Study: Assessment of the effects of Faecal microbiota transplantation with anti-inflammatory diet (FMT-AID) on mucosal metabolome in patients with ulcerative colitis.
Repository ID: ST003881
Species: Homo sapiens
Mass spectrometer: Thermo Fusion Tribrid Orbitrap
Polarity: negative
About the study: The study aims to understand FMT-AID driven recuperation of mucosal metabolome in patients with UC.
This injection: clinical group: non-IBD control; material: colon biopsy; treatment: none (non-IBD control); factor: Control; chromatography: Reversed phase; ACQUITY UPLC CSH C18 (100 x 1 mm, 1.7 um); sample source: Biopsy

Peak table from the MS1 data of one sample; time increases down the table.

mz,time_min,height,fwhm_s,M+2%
227.1290,11.00,1.1e4,64,-
601.3263,11.00,7.9e3,12,-
469.2269,11.00,7.7e3,7,-
379.2689,11.00,7.2e3,11,-
828.5771,11.02,9.0e4,53,-
778.5611,11.02,8.7e4,48,12
485.2826,11.02,8.4e4,91,15
522.2839,11.02,8.2e4,87,-
449.2676,11.02,7.5e4,119,-
614.3467,11.02,7.4e4,7,-
451.2832,11.02,4.4e4,117,-
750.5456,11.02,4.2e4,66,30
383.3532,11.02,3.9e4,64,-
748.5301,11.02,3.7e4,53,-
742.5404,11.02,3.6e4,82,-
788.5455,11.02,3.4e4,73,37
554.3469,11.02,3.2e4,7,-
700.5295,11.02,3.1e4,48,-
698.5135,11.02,3.0e4,34,-
496.2680,11.02,2.6e4,87,-
484.2763,11.02,2.4e4,130,-
435.2881,11.02,2.2e4,107,-
747.5178,11.02,2.1e4,60,-
319.1915,11.02,1.7e4,23,-
776.5620,11.02,1.6e4,59,-
726.5453,11.02,1.5e4,68,-
771.5194,11.02,1.2e4,41,-
774.5455,11.02,1.1e4,27,-
736.5296,11.02,1.1e4,39,-
557.2888,11.02,1.0e4,48,-
412.9667,11.02,8.4e3,34,-
250.1452,11.02,7.5e3,14,-
257.2124,11.05,4.8e4,11,-
554.4790,11.05,2.1e4,32,-
325.2384,11.05,1.9e4,12,-
626.2767,11.08,5.1e4,11,-
540.3622,11.08,3.7e4,9,-
612.2617,11.08,2.9e4,12,-
568.4946,11.08,2.4e4,14,-
557.3208,11.11,2.3e4,9,-
